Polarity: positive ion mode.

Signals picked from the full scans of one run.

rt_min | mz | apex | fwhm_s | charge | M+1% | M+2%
8.48 | 685.433 | 1.1e4 | 13 | 1 | 40 | 10
8.48 | 217.104 | 7.2e3 | 4 | - | - | -
8.48 | 567.377 | 2.9e3 | 4 | - | - | -
8.48 | 139.097 | 2.2e3 | 36 | - | - | -
8.48 | 292.113 | 2.1e3 | 44 | - | - | -
8.48 | 693.490 | 9.1e3 | 4 | 1 | 31 | 9
8.48 | 229.139 | 8.1e3 | 5 | - | - | -
8.49 | 688.534 | 1.6e4 | 4 | 1 | 41 | -
8.49 | 626.393 | 2.1e3 | 3 | - | - | -
8.51 | 312.328 | 8.6e3 | 2 | - | - | -
8.51 | 280.099 | 6.9e3 | 7 | - | - | -
8.51 | 316.931 | 5.2e3 | 2 | - | - | -
8.51 | 382.315 | 2.2e3 | 4 | - | - | -
8.51 | 649.464 | 1.6e4 | 4 | 1 | 35 | 7
8.51 | 709.509 | 8.2e3 | 14 | - | - | -
8.51 | 236.073 | 6.1e3 | 21 | 1 | 15 | -
8.51 | 792.584 | 3.4e3 | 15 | - | - | -
8.51 | 218.151 | 2.8e3 | 3 | - | - | -
8.52 | 229.142 | 9.3e3 | 4 | - | - | -
8.52 | 427.305 | 5.4e3 | 25 | - | - | -
8.52 | 584.485 | 5.2e3 | 4 | 1 | 35 | -
8.52 | 471.332 | 3.6e3 | 24 | - | - | -
8.52 | 271.151 | 3.0e3 | 4 | - | - | -
8.52 | 607.393 | 2.7e3 | 3 | 1 | 50 | -
8.53 | 473.361 | 8.2e3 | 4 | 1 | 26 | -
8.53 | 512.429 | 5.8e3 | 3 | 1 | 35 | -
8.53 | 540.462 | 5.5e3 | 4 | 1 | 35 | -
8.53 | 584.494 | 5.0e3 | 5 | - | - | -
8.53 | 639.611 | 4.0e3 | 4 | - | - | -
8.53 | 579.379 | 4.0e3 | 2 | 1 | 36 | -
8.53 | 867.533 | 2.1e3 | 10 | - | - | -
8.55 | 229.139 | 8.7e3 | 17 | - | - | -
8.55 | 766.569 | 7.5e3 | 15 | - | - | -
8.55 | 217.104 | 7.3e3 | 4 | - | - | -
8.56 | 557.463 | 2.8e3 | 3 | - | - | -
8.56 | 744.571 | 2.6e3 | 8 | - | - | -
8.58 | 217.107 | 6.9e3 | 4 | - | - | -
8.58 | 166.103 | 5.8e3 | 14 | - | - | -
8.59 | 162.102 | 3.4e3 | 193 | - | - | -
8.59 | 768.575 | 2.3e3 | 10 | - | - | -
8.59 | 607.386 | 2.2e3 | 3 | - | - | -
8.59 | 149.023 | 1.0e4 | 3 | - | - | -
8.59 | 767.567 | 2.7e3 | 3 | - | - | -
8.60 | 413.470 | 1.3e4 | 2 | - | - | -
8.60 | 429.240 | 5.5e3 | 3 | 1 | 24 | -
8.60 | 121.028 | 3.4e3 | 4 | - | - | -
8.60 | 167.033 | 2.9e3 | 4 | - | - | -
8.61 | 248.055 | 4.0e3 | 96 | 1 | 17 | -
8.61 | 230.141 | 2.6e3 | 2 | - | - | -
8.61 | 220.023 | 5.2e3 | 9 | - | - | -
8.62 | 217.104 | 7.2e3 | 9 | - | - | -
8.63 | 767.577 | 2.3e3 | 8 | - | - | -
8.64 | 401.337 | 4.5e3 | 3 | 1 | 32 | -
8.65 | 185.115 | 4.4e3 | 11 | - | - | -
8.65 | 669.424 | 3.1e3 | 4 | - | - | -
8.66 | 734.566 | 3.2e3 | 29 | 1 | 27 | -
8.66 | 669.415 | 3.0e3 | 10 | 1 | 41 | -
8.66 | 785.585 | 1.5e4 | 16 | - | - | -
8.66 | 754.534 | 1.0e4 | 11 | 1 | 43 | -
8.66 | 306.135 | 2.2e3 | 3 | - | - | -
8.67 | 459.301 | 6.2e3 | 3 | 1 | 35 | -
8.67 | 504.359 | 3.2e3 | 4 | 1 | 30 | -
8.67 | 403.241 | 2.9e3 | 4 | - | - | -
8.67 | 481.284 | 2.4e3 | 3 | 1 | 29 | -
8.67 | 306.131 | 2.2e3 | 32 | - | - | -
8.68 | 550.628 | 9.5e3 | 5 | 1 | 39 | 9
8.68 | 158.154 | 2.4e3 | 13 | - | - | -
8.69 | 229.142 | 7.0e3 | 3 | - | - | -
8.70 | 236.070 | 3.8e3 | 2 | - | - | -
8.72 | 220.026 | 4.6e3 | 2 | - | - | -
8.73 | 166.106 | 5.1e3 | 12 | - | - | -
8.76 | 321.317 | 3.6e3 | 2 | 1 | 27 | -
8.77 | 220.026 | 4.7e3 | 2 | - | - | -
8.77 | 217.107 | 6.6e3 | 2 | - | - | -
8.77 | 621.436 | 2.2e3 | 3 | - | - | -
8.78 | 220.023 | 5.0e3 | 11 | - | - | -
8.82 | 217.107 | 5.6e3 | 3 | - | - | -
8.84 | 312.324 | 9.8e3 | 5 | 1 | 21 | 3
8.84 | 312.327 | 9.4e3 | 5 | 1 | 22 | 3
8.86 | 419.316 | 3.1e3 | 7 | - | - | -
8.87 | 441.297 | 4.0e3 | 7 | 1 | 37 | -
8.88 | 561.505 | 2.2e3 | 8 | - | - | -
8.89 | 217.107 | 5.7e3 | 5 | - | - | -
8.90 | 521.510 | 4.2e3 | 8 | - | - | -
8.90 | 354.286 | 2.6e3 | 15 | - | - | -
8.91 | 560.502 | 5.8e3 | 7 | - | - | -
8.92 | 520.509 | 1.1e4 | 8 | - | - | -
8.92 | 706.535 | 2.2e3 | 16 | - | - | -
9.00 | 312.328 | 1.4e4 | 1 | 1 | 3 | -
9.00 | 393.214 | 8.4e3 | 3 | - | - | -
9.00 | 167.993 | 5.6e3 | 2 | - | - | -
9.00 | 280.098 | 5.5e3 | 2 | - | - | -
9.00 | 318.929 | 3.6e3 | 2 | - | - | -
9.00 | 264.267 | 2.4e3 | 2 | - | - | -
9.01 | 188.957 | 2.8e3 | 56 | - | - | -
9.01 | 706.537 | 2.2e3 | 16 | - | - | -
9.02 | 220.023 | 4.8e3 | 34 | 1 | 19 | -
9.02 | 733.554 | 3.2e3 | 16 | - | - | -
9.02 | 236.070 | 3.0e3 | 6 | - | - | -
9.02 | 444.330 | 3.2e3 | 16 | 1 | 31 | -
9.02 | 190.958 | 2.4e3 | 58 | - | - | -
9.02 | 494.317 | 2.1e3 | 9 | 1 | 21 | -
9.04 | 147.931 | 1.5e4 | 61 | - | - | -
9.04 | 217.107 | 5.8e3 | 3 | - | - | -
9.08 | 236.073 | 2.8e3 | 8 | - | - | -
9.08 | 149.931 | 1.6e4 | 61 | - | - | -
9.10 | 754.534 | 2.7e3 | 28 | - | - | -
9.13 | 217.107 | 5.0e3 | 3 | - | - | -
9.14 | 270.282 | 2.1e3 | 4 | - | - | -
9.17 | 270.282 | 2.3e3 | 2 | - | - | -
9.24 | 236.073 | 2.6e3 | 4 | - | - | -
9.24 | 270.279 | 2.3e3 | 4 | - | - | -
9.24 | 625.399 | 2.4e3 | 6 | - | - | -
9.26 | 235.043 | 2.1e3 | 9 | - | - | -
9.28 | 217.104 | 5.8e3 | 9 | - | - | -
9.31 | 229.139 | 5.4e3 | 28 | - | - | -
9.33 | 444.327 | 2.5e3 | 3 | - | - | -
9.34 | 761.583 | 4.6e3 | 5 | 1 | 27 | -
9.35 | 236.070 | 2.8e3 | 5 | - | - | -
9.38 | 102.091 | 2.8e3 | 38 | - | - | -
9.38 | 189.113 | 2.4e3 | 25 | - | - | -
9.42 | 444.328 | 2.3e3 | 5 | - | - | -
9.43 | 236.073 | 3.2e3 | 7 | - | - | -
9.43 | 494.317 | 2.2e3 | 20 | - | - | -
9.46 | 229.139 | 6.0e3 | 4 | - | - | -
9.47 | 761.591 | 4.4e3 | 5 | - | - | -
9.50 | 393.213 | 9.0e3 | 2 | - | - | -
9.50 | 310.313 | 7.2e3 | 1 | - | - | -
9.50 | 280.098 | 6.2e3 | 1 | - | - | -
9.50 | 167.994 | 5.8e3 | 2 | - | - | -
9.50 | 122.097 | 2.2e3 | 42 | - | - | -
9.51 | 405.261 | 8.4e3 | 22 | - | - | -
9.51 | 217.104 | 7.6e3 | 5 | - | - | -
9.51 | 236.070 | 4.0e3 | 2 | 1 | 17 | -
9.51 | 413.263 | 2.4e3 | 15 | - | - | -
9.52 | 149.081 | 4.2e3 | 116 | - | - | -
9.52 | 494.312 | 2.5e3 | 3 | - | - | -
9.53 | 217.107 | 7.5e3 | 2 | - | - | -
9.54 | 236.073 | 3.1e3 | 2 | - | - | -
9.54 | 625.390 | 2.9e3 | 33 | - | - | -
9.56 | 220.026 | 4.5e3 | 8 | - | - | -
9.56 | 553.629 | 4.4e3 | 2 | - | - | -
9.56 | 556.390 | 2.8e3 | 3 | 1 | 18 | -
9.56 | 569.364 | 3.7e3 | 5 | 1 | 36 | -
9.59 | 406.263 | 2.1e3 | 31 | - | - | -
9.60 | 217.107 | 7.3e3 | 3 | - | - | -
9.67 | 190.107 | 2.4e3 | 49 | - | - | -
9.68 | 230.144 | 2.1e3 | 6 | - | - | -
9.71 | 235.043 | 2.1e3 | 12 | - | - | -
9.72 | 150.105 | 3.6e3 | 3 | - | - | -
9.75 | 832.577 | 2.6e3 | 12 | 1 | 50 | -
9.78 | 780.556 | 4.6e3 | 2 | - | - | -
9.80 | 217.104 | 7.5e3 | 6 | - | - | -
9.80 | 218.151 | 2.4e3 | 16 | - | - | -
9.82 | 413.272 | 2.4e3 | 3 | - | - | -
9.85 | 217.104 | 8.2e3 | 9 | - | - | -
9.90 | 185.115 | 4.8e3 | 66 | - | - | -
9.92 | 738.546 | 5.2e3 | 6 | 1 | 44 | 14
9.95 | 279.096 | 6.0e3 | 3 | - | - | -
9.96 | 625.390 | 2.5e3 | 9 | - | - | -
10.00 | 332.335 | 1.4e4 | 2 | - | - | -
10.00 | 312.328 | 8.6e3 | 2 | - | - | -
10.00 | 338.345 | 8.5e3 | 2 | - | - | -
10.00 | 310.313 | 6.6e3 | 2 | - | - | -
10.00 | 280.097 | 5.6e3 | 2 | - | - | -
10.00 | 167.994 | 5.6e3 | 2 | - | - | -
10.00 | 382.316 | 2.4e3 | 1 | - | - | -
10.01 | 109.076 | 5.0e3 | 172 | - | - | -
10.01 | 444.330 | 3.0e3 | 42 | 1 | 28 | -
10.01 | 533.388 | 2.1e3 | 20 | - | - | -
10.01 | 229.141 | 8.0e3 | 59 | - | - | -
10.01 | 166.106 | 6.1e3 | 47 | - | - | -
10.01 | 780.548 | 5.2e3 | 31 | - | - | -
10.01 | 220.023 | 4.6e3 | 21 | 1 | 16 | -
10.01 | 832.579 | 3.4e3 | 30 | 1 | 51 | 27
10.01 | 413.264 | 3.3e3 | 29 | - | - | -
10.01 | 230.141 | 2.2e3 | 4 | - | - | -
10.01 | 226.952 | 2.1e3 | 13 | - | - | -
10.02 | 235.043 | 2.3e3 | 30 | - | - | -
10.03 | 810.597 | 4.5e3 | 44 | 1 | 42 | -
10.03 | 787.600 | 2.5e3 | 8 | - | - | -
10.04 | 123.091 | 1.1e4 | 170 | - | - | -
10.04 | 139.097 | 2.4e3 | 20 | - | - | -
10.04 | 152.118 | 2.1e3 | 18 | - | - | -
10.05 | 218.151 | 2.2e3 | 6 | - | - | -
10.07 | 164.118 | 2.7e3 | 56 | - | - | -
10.07 | 444.330 | 2.5e3 | 2 | - | - | -
10.10 | 620.436 | 3.4e3 | 32 | 1 | 35 | -
10.10 | 809.582 | 3.3e3 | 14 | - | - | -
10.13 | 247.167 | 2.5e3 | 34 | 1 | 16 | -
10.15 | 444.330 | 2.7e3 | 2 | - | - | -
10.15 | 558.483 | 6.1e3 | 4 | 1 | 37 | -
10.15 | 413.270 | 3.0e3 | 2 | - | - | -
10.15 | 406.263 | 2.6e3 | 32 | 1 | 22 | -
10.16 | 518.493 | 4.2e3 | 5 | 1 | 42 | -
10.17 | 492.478 | 3.0e3 | 3 | - | - | -
10.18 | 137.107 | 3.3e3 | 147 | - | - | -
10.19 | 809.583 | 3.2e3 | 11 | - | - | -
10.20 | 413.264 | 3.1e3 | 9 | - | - | -
10.20 | 450.284 | 2.8e3 | 3 | - | - | -
